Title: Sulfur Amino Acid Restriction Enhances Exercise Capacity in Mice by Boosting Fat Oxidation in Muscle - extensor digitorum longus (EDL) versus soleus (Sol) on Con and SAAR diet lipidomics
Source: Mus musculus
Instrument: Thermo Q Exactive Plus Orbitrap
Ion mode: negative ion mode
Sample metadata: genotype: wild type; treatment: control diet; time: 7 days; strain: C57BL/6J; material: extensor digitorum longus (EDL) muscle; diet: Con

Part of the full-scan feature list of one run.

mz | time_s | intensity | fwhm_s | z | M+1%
977.561 | 648 | 2.2e5 | 15 | - | -
832.569 | 648 | 1.8e5 | 10 | - | -
732.294 | 649 | 7.7e5 | 43 | - | -
751.308 | 649 | 3.9e5 | 21 | - | -
735.313 | 649 | 3.8e5 | 32 | - | -
818.499 | 649 | 3.7e5 | 7 | - | -
464.074 | 649 | 3.7e5 | 7 | - | -
492.346 | 649 | 3.3e5 | 7 | - | -
439.379 | 649 | 3.1e5 | 18 | - | -
466.071 | 649 | 2.5e5 | 10 | - | -
516.312 | 649 | 2.4e5 | 11 | - | -
595.531 | 649 | 1.8e5 | 7 | - | -
735.269 | 649 | 1.7e5 | 6 | - | -
455.353 | 649 | 1.7e5 | 8 | - | -
613.541 | 651 | 1.4e6 | 10 | 1 | 50
739.585 | 651 | 9.4e5 | 15 | - | -
726.260 | 651 | 6.6e5 | 24 | - | -
946.523 | 651 | 5.8e5 | 12 | 1 | 62
325.275 | 651 | 5.6e5 | 10 | - | -
353.210 | 651 | 5.5e5 | 14 | - | -
745.461 | 651 | 3.4e5 | 6 | - | -
393.278 | 651 | 3.3e5 | 11 | - | -
369.337 | 651 | 1.5e5 | 10 | - | -
663.458 | 652 | 9.8e5 | 8 | 1 | 39
485.311 | 652 | 5.3e5 | 7 | - | -
219.891 | 652 | 4.7e5 | 11 | - | -
983.875 | 652 | 4.7e5 | 18 | 1 | 86
997.764 | 652 | 4.1e5 | 8 | - | -
399.311 | 652 | 4.1e5 | 10 | - | -
859.676 | 652 | 3.9e5 | 8 | 1 | 50
221.889 | 652 | 3.9e5 | 11 | - | -
432.114 | 652 | 3.8e5 | 10 | - | -
710.265 | 652 | 3.7e5 | 12 | - | -
307.264 | 652 | 3.7e5 | 19 | - | -
411.348 | 652 | 3.6e5 | 10 | - | -
461.267 | 652 | 3.3e5 | 6 | - | -
391.322 | 652 | 1.7e5 | 59 | - | -
649.541 | 652 | 1.7e5 | 24 | - | -
254.585 | 652 | 1.6e5 | 10 | - | -
241.108 | 652 | 1.5e5 | 18 | - | -
414.079 | 652 | 1.5e5 | 11 | - | -
935.875 | 653 | 1.4e6 | 11 | 1 | 67
355.158 | 653 | 9.4e5 | 8 | - | -
433.113 | 653 | 9.4e5 | 11 | 1 | 10
734.310 | 653 | 9.0e5 | 50 | - | -
309.174 | 653 | 7.5e5 | 10 | - | -
430.113 | 653 | 6.8e5 | 12 | - | -
991.580 | 653 | 6.6e5 | 8 | 1 | 47
811.676 | 653 | 6.5e5 | 10 | 1 | 51
481.426 | 653 | 6.2e5 | 11 | 1 | 26
472.298 | 653 | 6.1e5 | 10 | 1 | 19
427.114 | 653 | 5.9e5 | 8 | - | -
930.527 | 653 | 5.7e5 | 12 | - | -
521.457 | 653 | 5.7e5 | 24 | 1 | 32
484.213 | 653 | 5.6e5 | 8 | - | -
501.242 | 653 | 5.3e5 | 12 | - | -
893.679 | 653 | 5.3e5 | 8 | 1 | 80
361.237 | 653 | 4.5e5 | 7 | - | -
353.200 | 653 | 4.1e5 | 10 | - | -
341.109 | 653 | 4.1e5 | 182 | - | -
757.611 | 653 | 3.9e5 | 12 | - | -
397.226 | 653 | 3.3e5 | 6 | - | -
593.478 | 653 | 3.1e5 | 11 | - | -
409.311 | 653 | 1.8e5 | 10 | - | -
557.435 | 653 | 1.8e5 | 22 | - | -
440.154 | 653 | 1.7e5 | 10 | - | -
321.242 | 653 | 1.5e5 | 10 | - | -
257.139 | 653 | 1.5e5 | 19 | - | -
429.337 | 653 | 1.4e5 | 74 | - | -
420.068 | 655 | 1.1e6 | 10 | - | -
451.416 | 655 | 1.1e6 | 14 | 1 | 37
685.395 | 655 | 9.9e5 | 14 | 1 | 57
697.461 | 655 | 6.7e5 | 11 | - | -
431.112 | 655 | 5.6e5 | 10 | - | -
279.163 | 655 | 5.4e5 | 8 | - | -
762.634 | 655 | 4.6e5 | 7 | - | -
255.626 | 655 | 4.1e5 | 12 | - | -
965.759 | 655 | 4.0e5 | 14 | - | -
236.105 | 655 | 3.9e5 | 36 | - | -
565.483 | 655 | 3.8e5 | 18 | - | -
255.884 | 655 | 3.6e5 | 11 | - | -
728.257 | 655 | 2.6e5 | 22 | - | -
315.254 | 655 | 1.7e5 | 12 | - | -
573.489 | 656 | 4.3e5 | 11 | 1 | 57
993.592 | 656 | 3.5e5 | 8 | - | -
928.512 | 656 | 3.3e5 | 14 | - | -
631.421 | 656 | 3.2e5 | 11 | - | -
360.241 | 656 | 3.0e5 | 10 | - | -
309.101 | 656 | 2.4e5 | 12 | - | -
487.393 | 656 | 2.4e5 | 7 | - | -
681.532 | 656 | 2.3e5 | 7 | - | -
637.542 | 656 | 2.0e5 | 25 | - | -
473.363 | 656 | 1.6e5 | 24 | - | -
339.242 | 658 | 4.6e5 | 12 | - | -
477.249 | 658 | 4.1e5 | 205 | - | -
429.112 | 658 | 3.0e5 | 11 | - | -
960.553 | 658 | 2.8e5 | 19 | - | -
263.949 | 658 | 2.8e5 | 17 | - | -
931.530 | 658 | 2.8e5 | 11 | - | -
373.167 | 658 | 2.6e5 | 7 | - | -
